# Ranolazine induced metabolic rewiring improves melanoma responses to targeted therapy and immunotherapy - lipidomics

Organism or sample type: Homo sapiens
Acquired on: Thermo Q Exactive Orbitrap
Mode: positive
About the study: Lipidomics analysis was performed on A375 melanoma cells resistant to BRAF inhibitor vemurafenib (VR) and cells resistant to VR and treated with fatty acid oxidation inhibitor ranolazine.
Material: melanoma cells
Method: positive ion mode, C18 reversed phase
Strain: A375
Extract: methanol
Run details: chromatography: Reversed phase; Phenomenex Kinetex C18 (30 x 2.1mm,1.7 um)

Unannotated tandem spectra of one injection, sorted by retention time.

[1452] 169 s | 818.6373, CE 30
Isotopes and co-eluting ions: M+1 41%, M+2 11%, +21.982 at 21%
peak	Product m/z	Intensity
1	184.073	999
2	86.097	62

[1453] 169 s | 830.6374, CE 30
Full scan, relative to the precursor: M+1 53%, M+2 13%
peak	Product m/z	Intensity
1	184.073	999
2	92.102	43
3	86.097	47

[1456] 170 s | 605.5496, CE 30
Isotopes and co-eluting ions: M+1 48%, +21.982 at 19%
peak	Product m/z	Intensity
1	605.553	767
2	566.128	473
3	533.965	499
4	484.333	395
5	290.776	462
6	254.230	466
7	95.086	601
8	92.106	714
9	92.100	999
10	85.102	524
11	81.071	703
12	76.969	328
13	69.071	445
14	62.070	342
15	57.071	942

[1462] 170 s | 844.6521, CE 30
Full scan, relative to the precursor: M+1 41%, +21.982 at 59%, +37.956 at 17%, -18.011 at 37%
peak	Product m/z	Intensity
1	184.073	999
2	92.103	88
3	86.097	48

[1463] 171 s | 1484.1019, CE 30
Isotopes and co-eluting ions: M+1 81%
peak	Product m/z	Intensity
1	760.571	51
2	184.073	999
3	125.000	54

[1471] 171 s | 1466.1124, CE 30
peak	Product m/z	Intensity
1	1400.275	96
2	747.028	73
3	705.876	63
4	334.388	75
5	313.184	64
6	271.195	62
7	190.997	62
8	184.074	999
9	180.789	64
10	126.077	63

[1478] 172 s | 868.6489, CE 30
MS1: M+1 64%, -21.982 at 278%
peak	Product m/z	Intensity
1	184.073	999
2	86.097	53

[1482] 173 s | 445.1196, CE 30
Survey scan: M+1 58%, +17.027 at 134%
peak	Product m/z	Intensity
1	397.265	253
2	359.029	814
3	342.997	464
4	328.695	253
5	167.056	372
6	153.953	268
7	102.114	246
8	92.102	999
9	91.058	314
10	73.048	653

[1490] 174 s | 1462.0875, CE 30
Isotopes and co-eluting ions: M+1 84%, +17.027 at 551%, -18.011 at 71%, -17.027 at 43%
peak	Product m/z	Intensity
1	893.547	279
2	770.573	280
3	603.531	762
4	577.522	531
5	184.074	999
6	122.845	268
7	110.940	243

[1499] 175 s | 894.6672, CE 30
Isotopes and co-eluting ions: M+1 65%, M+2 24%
peak	Product m/z	Intensity
1	411.069	73
2	380.384	62
3	253.149	68
4	252.873	63
5	184.074	999
6	92.102	86

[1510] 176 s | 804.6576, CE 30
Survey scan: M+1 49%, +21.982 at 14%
peak	Product m/z	Intensity
1	184.074	999
2	86.097	54

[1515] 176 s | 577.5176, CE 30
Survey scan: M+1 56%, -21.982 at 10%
peak	Product m/z	Intensity
1	577.518	999
2	311.325	422
3	302.185	368
4	245.199	397
5	128.057	446
6	109.102	568
7	95.086	663
8	92.105	682
9	90.049	317
10	83.086	780
11	81.071	856
12	71.086	717
13	71.005	308
14	69.071	396
15	57.071	731

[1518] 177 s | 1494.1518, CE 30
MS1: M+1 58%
peak	Product m/z	Intensity
1	1202.164	42
2	286.141	40
3	270.189	40
4	184.074	999
5	125.000	68

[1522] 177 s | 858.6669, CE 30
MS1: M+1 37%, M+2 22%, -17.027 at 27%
peak	Product m/z	Intensity
1	711.518	153
2	462.727	146
3	446.732	125
4	184.074	999
5	92.107	124
6	92.102	368
7	71.925	152

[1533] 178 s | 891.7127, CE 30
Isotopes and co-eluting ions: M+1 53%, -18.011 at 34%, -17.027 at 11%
peak	Product m/z	Intensity
1	761.423	42
2	746.922	41
3	184.073	999
4	92.104	171
5	86.097	52

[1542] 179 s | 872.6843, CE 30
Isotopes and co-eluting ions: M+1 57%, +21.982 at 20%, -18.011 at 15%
peak	Product m/z	Intensity
1	184.074	999
2	92.105	88
3	86.097	51

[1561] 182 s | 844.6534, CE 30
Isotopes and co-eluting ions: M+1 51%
peak	Product m/z	Intensity
1	184.074	999
2	86.097	45

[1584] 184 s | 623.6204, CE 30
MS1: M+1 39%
peak	Product m/z	Intensity
1	59.061	999

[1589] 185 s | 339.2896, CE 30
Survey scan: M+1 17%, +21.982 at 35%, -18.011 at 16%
peak	Product m/z	Intensity
1	339.289	972
2	135.117	453
3	123.116	345
4	121.101	474
5	111.117	373
6	109.102	574
7	107.086	474
8	97.102	610
9	95.086	837
10	83.086	998
11	81.071	648
12	69.071	999
13	67.055	329
14	57.071	502
15	57.034	331
16	53.972	281

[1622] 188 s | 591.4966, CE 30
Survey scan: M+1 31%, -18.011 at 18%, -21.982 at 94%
peak	Product m/z	Intensity
1	591.495	753
2	224.423	430
3	92.100	481
4	72.382	411
5	71.716	375
6	64.431	405
7	59.776	425
8	59.061	999
9	52.395	374
10	52.140	383

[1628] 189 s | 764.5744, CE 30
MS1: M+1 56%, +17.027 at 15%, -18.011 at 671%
peak	Product m/z	Intensity
1	185.077	71
2	184.074	206
3	102.128	999
4	60.082	42

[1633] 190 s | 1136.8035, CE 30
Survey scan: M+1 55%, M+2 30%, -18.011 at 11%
peak	Product m/z	Intensity
1	904.771	70
2	632.638	125
3	570.031	80
4	282.280	93
5	264.269	999
6	252.268	85
7	108.869	57

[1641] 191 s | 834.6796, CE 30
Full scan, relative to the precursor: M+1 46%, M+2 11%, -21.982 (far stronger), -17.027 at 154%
peak	Product m/z	Intensity
1	834.679	999
2	184.073	244
3	144.165	27
4	113.863	31
5	92.107	56
6	92.101	91
7	81.071	34
8	76.107	28
9	68.055	25
10	59.062	26

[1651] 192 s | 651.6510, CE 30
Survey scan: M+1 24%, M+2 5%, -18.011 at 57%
peak	Product m/z	Intensity
1	479.735	55
2	317.372	56
3	265.272	377
4	264.269	359
5	92.104	235
6	76.014	47
7	59.061	999

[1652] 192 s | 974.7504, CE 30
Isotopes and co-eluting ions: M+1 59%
peak	Product m/z	Intensity
1	642.129	41
2	632.633	80
3	282.279	85
4	264.269	999
5	252.268	109
6	92.103	79

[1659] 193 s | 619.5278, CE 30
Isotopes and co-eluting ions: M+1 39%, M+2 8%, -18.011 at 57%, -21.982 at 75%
peak	Product m/z	Intensity
1	619.526	999
2	540.478	60
3	96.056	50
4	92.106	80
5	92.101	93
6	80.926	49
7	59.061	123
8	57.071	45

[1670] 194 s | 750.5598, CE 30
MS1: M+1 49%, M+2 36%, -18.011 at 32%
peak	Product m/z	Intensity
1	88.113	999

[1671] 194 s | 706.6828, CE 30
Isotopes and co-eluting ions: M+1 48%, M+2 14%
peak	Product m/z	Intensity
1	184.073	350
2	92.101	183
3	59.061	999

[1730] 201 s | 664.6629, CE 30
peak	Product m/z	Intensity
1	552.330	301
2	496.270	795
3	495.265	287
4	440.205	300
5	439.200	136
6	384.143	123
7	383.141	141
8	346.124	101
9	278.283	169
10	264.269	999
11	252.269	118
12	169.213	106
13	73.058	99
14	69.071	84
15	50.954	88

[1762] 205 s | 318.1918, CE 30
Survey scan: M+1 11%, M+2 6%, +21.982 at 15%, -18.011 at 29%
peak	Product m/z	Intensity
1	213.110	800
2	113.060	630
3	101.060	739
4	99.045	852
5	97.066	999
6	92.102	867
7	55.924	500

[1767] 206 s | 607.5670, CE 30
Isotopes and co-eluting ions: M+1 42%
peak	Product m/z	Intensity
1	607.565	741
2	518.714	53
3	451.693	58
4	379.188	58
5	267.269	90
6	169.208	52
7	123.117	218
8	111.117	166
9	109.102	377
10	99.117	57
11	97.102	273
12	95.086	556
13	92.107	53
14	92.102	151
15	85.102	645
16	83.086	299
17	81.071	365
18	71.086	721
19	69.071	242
20	67.055	139
21	57.071	999
22	55.055	49

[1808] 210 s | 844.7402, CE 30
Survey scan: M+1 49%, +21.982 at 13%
peak	Product m/z	Intensity
1	545.454	418
2	348.054	410
3	287.808	420
4	226.266	424
5	184.073	867
6	121.102	462
7	120.928	336
8	111.895	401
9	95.086	715
10	92.105	999
11	67.055	550
12	59.993	307

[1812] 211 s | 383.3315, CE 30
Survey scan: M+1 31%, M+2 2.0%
peak	Product m/z	Intensity
1	383.331	999
2	163.110	53
3	123.082	61
4	121.102	61
5	98.893	56
6	95.086	73
7	92.106	135
8	92.100	100
9	83.086	58
10	82.116	51
11	81.071	155

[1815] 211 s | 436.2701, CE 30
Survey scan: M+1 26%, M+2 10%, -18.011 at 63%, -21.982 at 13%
peak	Product m/z	Intensity
1	406.025	76
2	352.086	69
3	276.691	57
4	272.054	68
5	209.117	999
6	135.081	353
7	92.105	196
8	92.099	115
9	75.003	54

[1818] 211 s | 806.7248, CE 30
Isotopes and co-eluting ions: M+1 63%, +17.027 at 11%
peak	Product m/z	Intensity
1	595.560	700
2	576.394	840
3	561.249	663
4	535.475	999
5	495.837	618
6	472.475	706
7	253.303	608
8	184.073	841
9	182.057	594
10	109.102	517
11	95.086	756
12	81.071	807
13	73.975	592

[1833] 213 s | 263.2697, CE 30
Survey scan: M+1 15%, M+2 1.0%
peak	Product m/z	Intensity
1	146.154	78
2	132.139	999

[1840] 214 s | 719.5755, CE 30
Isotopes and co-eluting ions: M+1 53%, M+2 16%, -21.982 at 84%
peak	Product m/z	Intensity
1	719.570	883
2	351.229	999
3	227.232	185
4	149.050	180
5	115.902	198
6	92.105	696

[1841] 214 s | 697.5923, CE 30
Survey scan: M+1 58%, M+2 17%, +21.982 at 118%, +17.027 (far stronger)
peak	Product m/z	Intensity
1	374.109	480
2	352.828	432
3	175.911	445
4	135.116	451
5	92.106	795
6	92.101	946
7	88.113	437
8	81.071	999
9	53.892	375

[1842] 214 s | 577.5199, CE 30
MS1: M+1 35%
peak	Product m/z	Intensity
1	577.519	999
2	265.253	177
3	239.236	215
4	137.133	166
5	135.117	382
6	123.117	342
7	121.101	219
8	111.117	157
9	109.102	594
10	107.086	172
11	97.102	393
12	95.086	932
13	93.070	170
14	85.102	432
15	83.086	654
16	81.071	797
17	71.086	811
18	69.071	547
19	67.055	440
20	59.061	227
21	57.071	815
22	55.055	203

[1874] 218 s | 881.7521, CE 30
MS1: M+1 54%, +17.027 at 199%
peak	Product m/z	Intensity
1	881.763	999
2	579.525	289
3	355.362	212
4	331.660	235
5	95.086	261
6	81.071	256
7	69.071	219
8	62.081	178

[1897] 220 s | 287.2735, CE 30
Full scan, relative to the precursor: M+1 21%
peak	Product m/z	Intensity
1	287.273	999
2	231.211	138
3	185.233	115
4	175.149	307
5	161.987	129
6	161.084	114
7	147.117	294
8	139.121	131
9	137.131	121
10	135.117	340
11	133.101	164
12	121.102	202
13	119.086	150
14	109.102	239
15	98.019	117
16	95.086	424
17	81.071	164

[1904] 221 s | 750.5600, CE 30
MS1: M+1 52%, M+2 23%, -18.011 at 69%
peak	Product m/z	Intensity
1	601.940	53
2	584.418	53
3	516.912	48
4	383.301	48
5	355.146	59
6	92.104	76
7	88.113	999
8	80.029	47

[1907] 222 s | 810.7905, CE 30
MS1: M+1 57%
peak	Product m/z	Intensity
1	486.678	349
2	420.428	361
3	366.693	295
4	184.074	999
5	174.868	322
6	159.919	330
7	105.021	362
8	85.102	691
9	71.086	840
10	57.071	585
11	57.034	335

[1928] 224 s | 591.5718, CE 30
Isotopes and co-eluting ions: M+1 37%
peak	Product m/z	Intensity
1	523.534	425
2	288.850	382
3	212.081	361
4	181.996	353
5	129.138	419
6	94.024	352
7	92.103	856
8	85.102	474
9	71.086	867
10	59.061	732
11	57.071	999
12	55.055	479

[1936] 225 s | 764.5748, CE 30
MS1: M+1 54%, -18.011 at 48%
peak	Product m/z	Intensity
1	488.556	48
2	433.166	58
3	350.164	47
4	337.288	46
5	194.928	48
6	133.099	50
7	102.128	999
8	92.101	179
9	75.038	41
10	66.995	41

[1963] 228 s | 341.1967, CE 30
peak	Product m/z	Intensity
1	324.126	829
2	173.096	807
3	123.081	999
4	109.102	697
5	105.001	623
6	99.081	628
7	81.071	943
8	64.040	597

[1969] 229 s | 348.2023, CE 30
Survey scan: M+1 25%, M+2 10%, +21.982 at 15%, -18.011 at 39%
peak	Product m/z	Intensity
1	308.121	344
2	169.086	999
3	159.296	346
4	138.662	398
5	100.225	312
6	92.101	566
7	52.827	283
8	52.269	283

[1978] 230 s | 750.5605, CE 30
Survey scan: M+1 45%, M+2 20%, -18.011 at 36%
peak	Product m/z	Intensity
1	441.068	52
2	353.945	60
3	92.107	54
4	92.102	214
5	88.113	999
6	52.938	41

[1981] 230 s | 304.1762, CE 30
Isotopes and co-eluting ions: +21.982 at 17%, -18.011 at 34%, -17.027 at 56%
peak	Product m/z	Intensity
1	272.168	738
2	113.903	588
3	92.102	999
4	80.094	538
5	58.042	552

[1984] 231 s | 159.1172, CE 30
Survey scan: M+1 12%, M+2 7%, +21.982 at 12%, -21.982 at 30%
peak	Product m/z	Intensity
1	159.117	999
2	144.094	245
3	131.086	144
4	118.123	175
5	99.081	236
6	99.045	310
7	98.985	442
8	97.871	123
9	92.104	156
10	81.071	125
11	74.061	153

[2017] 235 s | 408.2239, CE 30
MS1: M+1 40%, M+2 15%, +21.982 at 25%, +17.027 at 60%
peak	Product m/z	Intensity
1	405.987	957
2	112.126	739
3	92.102	999
4	51.898	586

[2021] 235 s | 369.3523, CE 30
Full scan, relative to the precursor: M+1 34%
peak	Product m/z	Intensity
1	369.351	999
2	324.993	284
3	228.757	237
4	192.091	278
5	161.133	767
6	147.117	460
7	135.117	503
8	133.101	563
9	123.117	273
10	109.102	535
11	95.086	410
12	93.071	239
13	81.071	467
14	78.931	229
15	66.965	228

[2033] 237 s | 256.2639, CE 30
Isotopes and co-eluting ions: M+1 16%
peak	Product m/z	Intensity
1	256.263	999
2	233.779	118
3	134.076	100
4	92.102	203

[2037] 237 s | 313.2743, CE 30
peak	Product m/z	Intensity
1	313.273	961
2	198.051	464
3	185.096	639
4	149.023	461
5	109.102	726
6	97.065	550
7	95.086	809
8	92.102	475
9	91.055	678
10	85.102	400
11	83.086	515
12	81.071	661
13	71.087	491
14	57.071	999

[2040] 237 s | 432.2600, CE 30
peak	Product m/z	Intensity
1	159.054	198
2	102.128	272
3	88.113	999
4	53.048	146

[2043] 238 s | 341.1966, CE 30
peak	Product m/z	Intensity
1	289.325	652
2	143.060	560
3	123.080	659
4	112.994	571
5	109.102	999
6	97.066	713
7	95.086	791
8	92.103	868
9	84.002	605
10	73.963	500

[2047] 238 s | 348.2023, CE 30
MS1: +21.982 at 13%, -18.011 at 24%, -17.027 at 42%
peak	Product m/z	Intensity
1	254.167	426
2	211.090	455
3	169.087	999
4	109.065	499
5	92.101	513
6	61.042	480

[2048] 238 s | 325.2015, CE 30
peak	Product m/z	Intensity
1	137.006	600
2	123.081	935
3	109.941	611
4	92.104	999
5	91.087	506
6	81.071	558

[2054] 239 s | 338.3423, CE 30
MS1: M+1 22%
peak	Product m/z	Intensity
1	338.341	916
2	321.315	406
3	302.166	309
4	277.990	324
5	256.263	383
6	250.150	277
7	149.131	315
8	139.111	330
9	123.118	315
10	100.076	409
11	97.102	999
12	97.065	396
13	95.086	445
14	92.106	827
15	92.100	747
16	83.086	692
17	82.974	303
18	71.086	792
19	69.071	720
20	66.931	290
21	57.071	619

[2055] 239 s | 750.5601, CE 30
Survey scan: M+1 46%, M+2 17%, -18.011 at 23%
peak	Product m/z	Intensity
1	230.241	55
2	215.256	53
3	113.028	51
4	109.990	50
5	92.102	68
6	88.113	999
